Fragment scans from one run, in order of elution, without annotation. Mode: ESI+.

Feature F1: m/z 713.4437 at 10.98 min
m/z (Th) | rel. int. (%)
--- | ---
90.981 | 3
589.472 | 3
644.610 | 2
710.217 | 3
711.420 | 3
713.445 | 100

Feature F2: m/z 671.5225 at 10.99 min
m/z (Th) | rel. int. (%)
--- | ---
416.318 | 1
559.408 | 1
633.483 | 1
668.608 | 1
669.278 | 1
669.419 | 40
669.563 | 2
671.522 | 100

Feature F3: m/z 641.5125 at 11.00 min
m/z (Th) | rel. int. (%)
--- | ---
266.289 | 2
361.237 | 16
362.243 | 2
576.527 | 6
578.537 | 2
607.464 | 2
641.516 | 100

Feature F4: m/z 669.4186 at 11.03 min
m/z (Th) | rel. int. (%)
--- | ---
287.196 | 3
541.429 | 3
542.422 | 4
604.524 | 2
666.628 | 3
667.629 | 3
669.417 | 100

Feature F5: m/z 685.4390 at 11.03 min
m/z (Th) | rel. int. (%)
--- | ---
80.950 | 6
287.198 | 7
615.496 | 13
617.518 | 4
620.424 | 7
625.514 | 6
682.490 | 8
683.453 | 6
683.539 | 5
683.607 | 5
685.434 | 100

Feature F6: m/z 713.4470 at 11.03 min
m/z (Th) | rel. int. (%)
--- | ---
287.196 | 4
460.287 | 2
541.421 | 5
542.419 | 5
627.495 | 3
642.509 | 3
644.591 | 4
710.555 | 3
713.445 | 100

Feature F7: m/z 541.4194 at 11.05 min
m/z (Th) | rel. int. (%)
--- | ---
131.076 | 2
256.265 | 2
282.283 | 2
284.296 | 3
285.299 | 2
287.198 | 100
288.199 | 15
299.199 | 6
538.344 | 28
538.523 | 3
539.350 | 11
541.421 | 76

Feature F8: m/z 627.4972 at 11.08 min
m/z (Th) | rel. int. (%)
--- | ---
149.140 | 1
177.131 | 2
237.241 | 1
265.276 | 2
354.307 | 2
624.032 | 4
625.392 | 86
625.532 | 4
627.496 | 100

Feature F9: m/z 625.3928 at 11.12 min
m/z (Th) | rel. int. (%)
--- | ---
236.240 | 4
264.273 | 5
265.272 | 2
331.953 | 3
338.304 | 2
351.961 | 2
393.972 | 3
413.976 | 2
415.971 | 3
455.996 | 3
475.993 | 3
477.991 | 6
540.006 | 12
541.011 | 2
558.015 | 5
622.029 | 100
623.031 | 25
625.393 | 43

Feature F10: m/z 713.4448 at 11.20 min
m/z (Th) | rel. int. (%)
--- | ---
710.163 | 3
710.595 | 4
711.168 | 3
711.518 | 3
713.445 | 100

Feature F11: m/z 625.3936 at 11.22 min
m/z (Th) | rel. int. (%)
--- | ---
264.273 | 1
281.054 | 1
351.967 | 2
355.073 | 2
361.145 | 2
393.970 | 3
395.978 | 1
413.978 | 2
415.978 | 2
455.987 | 4
475.996 | 2
477.995 | 3
540.005 | 11
541.011 | 5
558.024 | 4
622.030 | 100
623.033 | 26
625.393 | 75

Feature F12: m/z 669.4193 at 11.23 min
m/z (Th) | rel. int. (%)
--- | ---
158.964 | 2
226.955 | 3
654.563 | 2
666.489 | 2
666.559 | 3
666.625 | 3
667.404 | 2
667.536 | 3
669.420 | 100

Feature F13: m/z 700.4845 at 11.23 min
m/z (Th) | rel. int. (%)
--- | ---
132.988 | 4
165.090 | 3
281.058 | 3
355.072 | 5
581.366 | 3
669.416 | 4
698.454 | 7
698.585 | 5
700.482 | 100

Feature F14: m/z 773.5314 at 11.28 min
m/z (Th) | rel. int. (%)
--- | ---
226.956 | 2
233.195 | 2
277.222 | 3
304.193 | 2
669.406 | 3
713.455 | 2
714.457 | 4
757.462 | 3
770.264 | 2
770.529 | 6
771.026 | 14
771.522 | 8
773.528 | 100

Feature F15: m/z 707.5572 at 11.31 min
m/z (Th) | rel. int. (%)
--- | ---
165.095 | 5
177.114 | 6
187.039 | 100
188.045 | 8
189.045 | 6
233.191 | 8
543.515 | 29
544.515 | 15
639.534 | 13
640.533 | 8
707.558 | 61

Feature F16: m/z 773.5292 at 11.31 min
m/z (Th) | rel. int. (%)
--- | ---
226.956 | 4
267.003 | 3
639.540 | 10
757.480 | 3
770.188 | 4
770.515 | 7
771.023 | 11
771.528 | 6
772.027 | 6
773.527 | 100

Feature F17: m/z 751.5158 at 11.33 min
m/z (Th) | rel. int. (%)
--- | ---
233.192 | 2
559.523 | 2
620.423 | 1
683.492 | 2
713.451 | 2
748.505 | 5
749.013 | 6
749.521 | 4
749.636 | 2
751.515 | 100

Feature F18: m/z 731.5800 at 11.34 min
m/z (Th) | rel. int. (%)
--- | ---
187.038 | 11
188.038 | 2
449.287 | 2
569.528 | 5
570.531 | 2
665.554 | 2
666.553 | 2
728.002 | 2
728.507 | 1
729.502 | 46
729.595 | 2
730.003 | 47
731.580 | 100

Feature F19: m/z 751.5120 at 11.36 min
m/z (Th) | rel. int. (%)
--- | ---
277.218 | 3
327.228 | 3
328.241 | 4
451.229 | 3
555.431 | 3
583.472 | 7
683.506 | 2
703.536 | 6
713.441 | 3
748.517 | 10
749.012 | 12
749.517 | 5
749.604 | 4
751.515 | 100

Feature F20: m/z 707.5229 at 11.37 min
m/z (Th) | rel. int. (%)
--- | ---
90.979 | 3
187.038 | 20
188.043 | 3
277.214 | 4
327.227 | 5
543.508 | 7
544.514 | 3
583.469 | 8
639.531 | 100
640.536 | 42
641.541 | 9
704.476 | 14
704.987 | 12
705.491 | 10
705.634 | 4

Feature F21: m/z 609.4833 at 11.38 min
m/z (Th) | rel. int. (%)
--- | ---
266.288 | 1
327.228 | 100
328.234 | 21
329.236 | 2
609.484 | 40

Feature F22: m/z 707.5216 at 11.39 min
m/z (Th) | rel. int. (%)
--- | ---
90.980 | 11
158.964 | 6
187.038 | 41
188.043 | 7
327.226 | 10
495.262 | 10
583.471 | 9
625.401 | 11
639.531 | 100
640.539 | 45
641.538 | 13
704.484 | 46
704.989 | 41
705.483 | 27
705.982 | 8

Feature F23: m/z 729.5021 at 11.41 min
m/z (Th) | rel. int. (%)
--- | ---
187.038 | 6
255.166 | 2
277.221 | 2
569.530 | 6
665.560 | 2
685.441 | 16
686.440 | 4
726.501 | 6
727.003 | 3
727.503 | 5
729.501 | 100

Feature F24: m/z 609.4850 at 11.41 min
m/z (Th) | rel. int. (%)
--- | ---
266.285 | 3
327.228 | 100
328.233 | 22
606.546 | 2
609.482 | 37

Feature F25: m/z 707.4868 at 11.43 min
m/z (Th) | rel. int. (%)
--- | ---
187.039 | 2
226.955 | 1
233.191 | 2
277.220 | 2
301.210 | 2
537.342 | 2
569.461 | 1
581.362 | 2
609.486 | 2
625.392 | 2
636.473 | 1
639.533 | 6
640.544 | 2
704.481 | 9
704.983 | 7
705.494 | 3
705.612 | 1
707.489 | 100

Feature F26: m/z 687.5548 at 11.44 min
m/z (Th) | rel. int. (%)
--- | ---
226.956 | 2
405.260 | 6
555.436 | 2
620.431 | 2
621.432 | 2
684.608 | 3
685.440 | 19
685.532 | 2
685.610 | 2
685.981 | 12
687.552 | 100

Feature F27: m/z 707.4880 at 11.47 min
m/z (Th) | rel. int. (%)
--- | ---
165.094 | 3
187.041 | 2
277.217 | 3
278.219 | 2
639.526 | 3
640.542 | 4
704.475 | 5
704.535 | 3
704.991 | 6
705.488 | 5
705.567 | 3
707.488 | 100

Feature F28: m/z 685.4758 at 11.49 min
m/z (Th) | rel. int. (%)
--- | ---
133.089 | 1
451.239 | 1
581.361 | 2
617.512 | 11
618.520 | 4
620.437 | 2
625.396 | 2
626.382 | 2
682.473 | 4
682.574 | 2
682.988 | 4
683.492 | 2
685.474 | 100

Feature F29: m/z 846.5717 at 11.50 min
m/z (Th) | rel. int. (%)
--- | ---
233.191 | 3
407.207 | 2
617.512 | 3
844.093 | 2
846.575 | 100

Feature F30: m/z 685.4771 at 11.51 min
m/z (Th) | rel. int. (%)
--- | ---
165.093 | 3
493.320 | 3
581.368 | 3
617.510 | 15
618.513 | 9
625.399 | 3
626.406 | 3
669.423 | 5
682.602 | 2
682.632 | 3
683.466 | 2
685.474 | 100

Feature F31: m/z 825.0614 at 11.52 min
m/z (Th) | rel. int. (%)
--- | ---
233.194 | 2
669.408 | 2
713.446 | 2
714.443 | 1
757.483 | 3
801.491 | 2
822.628 | 2
822.960 | 1
823.079 | 1
825.062 | 100

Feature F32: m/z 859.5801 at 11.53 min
m/z (Th) | rel. int. (%)
--- | ---
757.473 | 3
824.555 | 10
825.062 | 9
825.557 | 5
826.053 | 3
856.205 | 3
857.198 | 6
857.622 | 6
859.582 | 100

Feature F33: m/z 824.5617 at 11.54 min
m/z (Th) | rel. int. (%)
--- | ---
216.921 | 1
233.190 | 2
277.220 | 1
669.415 | 1
713.446 | 1
801.501 | 1
822.640 | 4
824.562 | 100

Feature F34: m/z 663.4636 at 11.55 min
m/z (Th) | rel. int. (%)
--- | ---
311.297 | 2
537.332 | 2
581.369 | 2
660.602 | 3
661.455 | 3
661.625 | 2
663.462 | 100

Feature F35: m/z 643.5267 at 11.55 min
m/z (Th) | rel. int. (%)
--- | ---
271.135 | 5
361.236 | 14
641.450 | 4
641.499 | 9
643.530 | 100

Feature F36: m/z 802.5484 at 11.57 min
m/z (Th) | rel. int. (%)
--- | ---
163.114 | 1
226.952 | 1
277.218 | 1
407.211 | 1
451.232 | 1
495.247 | 1
581.372 | 1
669.418 | 3
713.460 | 3
757.462 | 1
758.468 | 1
800.070 | 1
802.550 | 100

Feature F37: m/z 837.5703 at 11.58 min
m/z (Th) | rel. int. (%)
--- | ---
133.089 | 3
226.955 | 3
233.196 | 3
669.419 | 4
713.457 | 2
802.546 | 7
803.048 | 6
803.558 | 2
804.051 | 2
837.569 | 100

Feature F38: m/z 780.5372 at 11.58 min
m/z (Th) | rel. int. (%)
--- | ---
226.953 | 2
357.086 | 2
405.267 | 3
495.258 | 3
645.484 | 6
713.447 | 8
780.534 | 100

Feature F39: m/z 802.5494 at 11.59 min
m/z (Th) | rel. int. (%)
--- | ---
226.955 | 1
233.190 | 1
277.216 | 1
304.203 | 1
407.212 | 1
451.238 | 2
495.263 | 1
625.391 | 1
639.551 | 1
665.546 | 1
713.451 | 1
757.460 | 2
802.550 | 100

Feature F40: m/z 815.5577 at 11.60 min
m/z (Th) | rel. int. (%)
--- | ---
277.222 | 1
407.211 | 1
451.232 | 2
495.256 | 1
581.369 | 1
582.372 | 1
625.393 | 1
669.419 | 2
670.429 | 1
713.454 | 1
758.477 | 1
764.209 | 1
779.523 | 1
780.534 | 4
781.039 | 2
815.556 | 100

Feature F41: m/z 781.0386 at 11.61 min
m/z (Th) | rel. int. (%)
--- | ---
187.042 | 2
405.265 | 1
407.203 | 2
625.383 | 2
643.533 | 1
669.418 | 3
670.420 | 1
713.450 | 4
714.447 | 1
758.473 | 1
778.056 | 2
778.609 | 2
779.505 | 1
781.038 | 100

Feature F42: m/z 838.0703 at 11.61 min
m/z (Th) | rel. int. (%)
--- | ---
200.959 | 2
669.428 | 4
802.550 | 13
803.059 | 8
803.558 | 5
838.073 | 100

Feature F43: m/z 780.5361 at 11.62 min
m/z (Th) | rel. int. (%)
--- | ---
90.978 | 1
133.088 | 1
226.951 | 1
233.186 | 1
277.218 | 2
356.072 | 1
363.172 | 1
407.209 | 1
451.229 | 1
581.383 | 1
625.388 | 1
653.546 | 1
669.422 | 1
670.414 | 1
713.447 | 3
714.466 | 1
778.064 | 2
780.534 | 100

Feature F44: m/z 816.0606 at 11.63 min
m/z (Th) | rel. int. (%)
--- | ---
669.408 | 3
714.456 | 1
757.469 | 3
780.536 | 6
781.030 | 6
781.535 | 3
801.497 | 2
813.575 | 2
816.059 | 100

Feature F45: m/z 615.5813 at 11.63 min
m/z (Th) | rel. int. (%)
--- | ---
613.605 | 3
615.581 | 100

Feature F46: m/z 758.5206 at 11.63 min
m/z (Th) | rel. int. (%)
--- | ---
216.920 | 2
277.216 | 3
438.290 | 2
438.793 | 2
467.310 | 2
612.415 | 2
625.409 | 2
669.436 | 2
713.448 | 3
756.546 | 2
758.523 | 100

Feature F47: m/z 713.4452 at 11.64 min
m/z (Th) | rel. int. (%)
--- | ---
165.090 | 5
500.797 | 3
643.535 | 5
710.174 | 3
710.606 | 4
713.442 | 100

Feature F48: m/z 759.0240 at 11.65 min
m/z (Th) | rel. int. (%)
--- | ---
216.924 | 1
226.953 | 2
277.216 | 1
352.898 | 1
625.394 | 2
626.398 | 1
669.415 | 1
756.541 | 2
757.468 | 33
759.025 | 100

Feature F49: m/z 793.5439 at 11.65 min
m/z (Th) | rel. int. (%)
--- | ---
147.082 | 1
158.965 | 1
216.928 | 1
226.951 | 1
233.189 | 2
407.213 | 1
625.393 | 2
669.414 | 2
670.411 | 1
713.446 | 3
714.454 | 1
757.498 | 1
758.526 | 3
759.021 | 1
790.022 | 1
791.059 | 2
793.543 | 100

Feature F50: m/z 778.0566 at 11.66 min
m/z (Th) | rel. int. (%)
--- | ---
233.189 | 100
266.995 | 38
355.069 | 97
363.177 | 75
451.229 | 93
495.272 | 39
537.340 | 39
581.364 | 60
713.448 | 52
714.440 | 46
757.464 | 56
758.482 | 47
774.591 | 67
774.627 | 87
775.616 | 51

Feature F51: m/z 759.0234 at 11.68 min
m/z (Th) | rel. int. (%)
--- | ---
165.091 | 1
233.195 | 1
277.217 | 1
451.230 | 1
493.310 | 1
581.360 | 1
582.370 | 1
625.393 | 2
626.386 | 1
669.425 | 2
670.427 | 1
671.421 | 1
713.443 | 3
714.438 | 1
755.559 | 1
756.543 | 1
757.472 | 13
759.024 | 100

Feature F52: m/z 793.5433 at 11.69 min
m/z (Th) | rel. int. (%)
--- | ---
234.199 | 1
277.226 | 1
282.189 | 1
407.208 | 1
625.391 | 1
669.417 | 1
713.442 | 1
757.474 | 2
758.524 | 4
759.026 | 4
759.524 | 4
760.037 | 1
791.056 | 1
791.656 | 1
793.543 | 100

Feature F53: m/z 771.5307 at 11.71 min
m/z (Th) | rel. int. (%)
--- | ---
233.192 | 2
277.217 | 1
430.909 | 1
451.230 | 1
581.365 | 2
625.383 | 1
643.527 | 1
669.423 | 2
670.413 | 1
713.447 | 3
714.452 | 1
736.514 | 2
737.018 | 1
757.466 | 1
769.558 | 2
771.531 | 100

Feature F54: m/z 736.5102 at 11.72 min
m/z (Th) | rel. int. (%)
--- | ---
121.065 | 1
226.952 | 2
277.220 | 2
407.207 | 1
451.237 | 1
495.251 | 1
569.487 | 1
581.370 | 1
625.393 | 3
626.378 | 1
667.465 | 1
669.424 | 2
670.425 | 2
713.443 | 2
714.441 | 1
733.569 | 1
734.031 | 1
736.509 | 100

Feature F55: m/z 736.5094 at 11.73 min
m/z (Th) | rel. int. (%)
--- | ---
233.191 | 2
277.217 | 1
451.244 | 1
493.324 | 1
537.338 | 1
569.458 | 1
581.370 | 2
582.374 | 1
625.390 | 2
669.418 | 3
670.424 | 1
680.438 | 1
713.446 | 1
714.461 | 1
733.567 | 1
734.564 | 1
736.509 | 100

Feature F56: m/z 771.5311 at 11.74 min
m/z (Th) | rel. int. (%)
--- | ---
158.968 | 1
165.093 | 1
233.192 | 2
277.221 | 1
278.219 | 1
451.228 | 1
537.332 | 1
581.367 | 1
625.383 | 1
669.416 | 2
670.423 | 1
713.444 | 1
714.447 | 1
736.509 | 2
737.013 | 3
737.507 | 2
757.476 | 1
771.530 | 100

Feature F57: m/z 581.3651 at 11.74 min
m/z (Th) | rel. int. (%)
--- | ---
182.038 | 13
184.034 | 2
226.953 | 1
315.226 | 1
386.379 | 12
387.387 | 2
579.491 | 4
581.367 | 100

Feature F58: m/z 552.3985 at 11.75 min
m/z (Th) | rel. int. (%)
--- | ---
80.949 | 3
90.976 | 3
130.065 | 7
131.074 | 45
132.076 | 5
135.122 | 2
161.136 | 3
166.043 | 85
167.048 | 13
168.040 | 19
169.045 | 4
284.301 | 2
369.353 | 4
490.534 | 5
535.370 | 3
550.558 | 2
550.628 | 27
552.398 | 100

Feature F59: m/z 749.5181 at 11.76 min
m/z (Th) | rel. int. (%)
--- | ---
165.095 | 1
226.946 | 1
233.187 | 1
277.219 | 1
407.225 | 1
537.332 | 1
581.369 | 2
582.376 | 1
625.393 | 2
626.387 | 1
669.421 | 2
693.962 | 1
713.433 | 1
714.506 | 1
746.558 | 1
747.039 | 1
747.543 | 1
749.517 | 100

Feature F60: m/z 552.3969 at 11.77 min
m/z (Th) | rel. int. (%)
--- | ---
130.068 | 7
131.075 | 54
132.076 | 5
158.968 | 6
166.044 | 75
167.047 | 10
168.041 | 25
205.046 | 4
284.298 | 4
355.069 | 4
490.530 | 5
534.383 | 5
535.372 | 6
549.350 | 3
550.629 | 39
552.396 | 100

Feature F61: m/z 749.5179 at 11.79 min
m/z (Th) | rel. int. (%)
--- | ---
89.061 | 1
165.091 | 1
233.192 | 2
277.219 | 1
451.228 | 1
493.307 | 1
537.344 | 1
581.361 | 1
625.386 | 3
626.398 | 1
669.417 | 2
670.421 | 1
713.443 | 1
714.437 | 1
715.014 | 1
747.040 | 1
747.543 | 1
749.517 | 100

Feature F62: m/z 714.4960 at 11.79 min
m/z (Th) | rel. int. (%)
--- | ---
133.086 | 1
233.191 | 1
277.216 | 1
537.338 | 1
581.369 | 2
582.374 | 1
625.397 | 2
626.395 | 1
627.401 | 1
669.420 | 2
712.625 | 1
714.496 | 100

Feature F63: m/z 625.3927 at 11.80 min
m/z (Th) | rel. int. (%)
--- | ---
158.966 | 2
248.975 | 2
269.940 | 2
331.951 | 3
351.959 | 1
391.977 | 1
393.974 | 4
413.993 | 2
415.974 | 4
455.989 | 3
477.982 | 4
540.005 | 13
558.020 | 2
622.029 | 100
623.032 | 21
625.391 | 91

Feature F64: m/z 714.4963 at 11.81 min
m/z (Th) | rel. int. (%)
--- | ---
233.192 | 1
277.219 | 1
493.313 | 1
537.340 | 1
581.363 | 1
625.390 | 3
626.387 | 1
669.424 | 2
670.418 | 1
714.496 | 100

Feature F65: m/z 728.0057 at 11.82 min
m/z (Th) | rel. int. (%)
--- | ---
216.925 | 2
226.952 | 2
233.191 | 2
321.249 | 1
537.332 | 1
581.363 | 2
590.542 | 1
625.392 | 6
670.420 | 1
671.432 | 1
685.430 | 5
686.432 | 3
713.445 | 1
728.006 | 100

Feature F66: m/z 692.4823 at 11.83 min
m/z (Th) | rel. int. (%)
--- | ---
165.093 | 2
218.924 | 3
493.316 | 2
537.338 | 2
581.356 | 2
625.392 | 4
692.482 | 100

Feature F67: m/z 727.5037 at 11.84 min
m/z (Th) | rel. int. (%)
--- | ---
147.082 | 1
233.188 | 2
537.333 | 1
581.365 | 2
590.550 | 1
625.394 | 3
626.384 | 1
662.438 | 1
669.422 | 3
670.427 | 1
672.449 | 1
685.434 | 3
686.440 | 1
713.438 | 1
725.022 | 1
725.474 | 1
725.523 | 1
727.504 | 100

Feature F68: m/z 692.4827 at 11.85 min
m/z (Th) | rel. int. (%)
--- | ---
268.262 | 1
382.994 | 2
537.337 | 2
581.362 | 2
625.389 | 3
626.396 | 2
689.542 | 1
692.483 | 100

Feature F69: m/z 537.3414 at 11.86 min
m/z (Th) | rel. int. (%)
--- | ---
157.101 | 2
256.268 | 6
281.294 | 3
282.281 | 22
283.280 | 3
299.301 | 3
475.514 | 2
535.496 | 3
537.341 | 100

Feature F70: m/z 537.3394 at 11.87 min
m/z (Th) | rel. int. (%)
--- | ---
197.130 | 1
214.124 | 2
281.294 | 3
282.281 | 17
283.285 | 4
299.308 | 3
300.308 | 2
475.507 | 3
499.272 | 1
534.536 | 1
535.318 | 2
535.503 | 5
537.340 | 100

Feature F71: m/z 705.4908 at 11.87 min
m/z (Th) | rel. int. (%)
--- | ---
226.960 | 3
233.200 | 3
582.356 | 3
625.390 | 3
702.579 | 2
705.490 | 100

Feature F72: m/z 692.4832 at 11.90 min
m/z (Th) | rel. int. (%)
--- | ---
233.192 | 1
277.213 | 1
407.213 | 1
408.215 | 1
463.356 | 1
493.315 | 1
537.343 | 1
567.894 | 1
581.365 | 3
625.387 | 2
626.399 | 2
636.422 | 1
669.417 | 1
670.415 | 1
692.484 | 100

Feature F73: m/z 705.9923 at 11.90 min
m/z (Th) | rel. int. (%)
--- | ---
233.189 | 1
277.221 | 1
341.024 | 1
405.268 | 1
407.205 | 1
493.301 | 1
537.355 | 1
581.364 | 3
625.389 | 5
669.418 | 2
702.720 | 1
705.994 | 100

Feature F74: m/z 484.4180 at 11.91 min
m/z (Th) | rel. int. (%)
--- | ---
218.119 | 14
219.126 | 6
255.234 | 3
256.264 | 4
484.416 | 100

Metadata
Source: Homo sapiens
Acquired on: maXis
Preparation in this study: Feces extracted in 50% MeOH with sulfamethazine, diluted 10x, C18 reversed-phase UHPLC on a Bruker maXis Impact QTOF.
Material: feces
Clinical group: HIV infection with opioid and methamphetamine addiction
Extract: 50% methanol
Treatment: no buffer
Method: C18 RP-UHPLC, Bruker maXis Impact
Study: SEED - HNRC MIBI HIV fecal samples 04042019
